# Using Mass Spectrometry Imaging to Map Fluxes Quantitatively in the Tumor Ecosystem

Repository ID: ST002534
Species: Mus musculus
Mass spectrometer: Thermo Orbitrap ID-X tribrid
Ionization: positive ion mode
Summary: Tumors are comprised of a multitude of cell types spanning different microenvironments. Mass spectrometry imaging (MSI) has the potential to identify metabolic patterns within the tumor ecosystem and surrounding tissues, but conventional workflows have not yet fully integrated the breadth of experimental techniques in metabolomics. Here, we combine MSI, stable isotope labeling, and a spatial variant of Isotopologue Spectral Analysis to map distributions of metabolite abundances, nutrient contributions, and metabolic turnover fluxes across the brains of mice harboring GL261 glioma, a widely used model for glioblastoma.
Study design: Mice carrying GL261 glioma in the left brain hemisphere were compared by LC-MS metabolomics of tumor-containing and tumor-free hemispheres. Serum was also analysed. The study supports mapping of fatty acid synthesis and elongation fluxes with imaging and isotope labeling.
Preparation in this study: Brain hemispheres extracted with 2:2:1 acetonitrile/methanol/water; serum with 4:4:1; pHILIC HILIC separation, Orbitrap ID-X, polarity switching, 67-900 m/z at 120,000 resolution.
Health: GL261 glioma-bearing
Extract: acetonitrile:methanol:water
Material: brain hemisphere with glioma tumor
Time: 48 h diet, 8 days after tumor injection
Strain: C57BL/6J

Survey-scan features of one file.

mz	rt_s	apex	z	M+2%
176.122	681	1.3e4	-	-
123.964	681	1.0e4	-	-
158.154	681	7.1e3	-	-
206.154	681	6.6e3	-	-
188.070	681	6.0e3	-	-
132.102	681	5.3e3	-	-
89.060	681	5.2e3	-	-
116.143	681	4.6e3	-	-
125.071	681	4.5e3	-	-
118.086	681	3.7e3	-	-
124.039	681	2.9e3	-	-
190.067	681	2.7e3	-	-
575.827	681	2.3e3	-	-
158.092	683	8.5e3	-	-
93.040	683	6.7e3	-	-
88.076	683	5.8e3	-	-
100.076	683	5.6e3	-	-
103.956	683	5.4e3	-	-
170.118	683	5.3e3	-	-
113.071	683	4.7e3	-	-
202.924	683	4.5e3	-	-
233.915	683	3.3e3	-	-
138.066	683	3.0e3	-	-
149.023	683	2.9e3	-	-
612.783	683	2.7e3	-	-
397.993	683	2.5e3	-	-
113.107	685	7.7e3	-	-
270.148	685	7.6e3	-	-
111.092	685	5.8e3	-	-
152.071	685	5.4e3	-	-
139.018	685	4.8e3	-	-
197.101	685	2.9e3	-	-
92.032	685	2.5e3	-	-
395.891	685	2.4e3	-	-
588.837	685	2.3e3	-	-
81.045	687	4.2e4	-	-
173.477	687	1.1e4	-	-
130.098	687	7.1e3	-	-
189.134	687	6.8e3	-	-
116.002	687	4.7e3	-	-
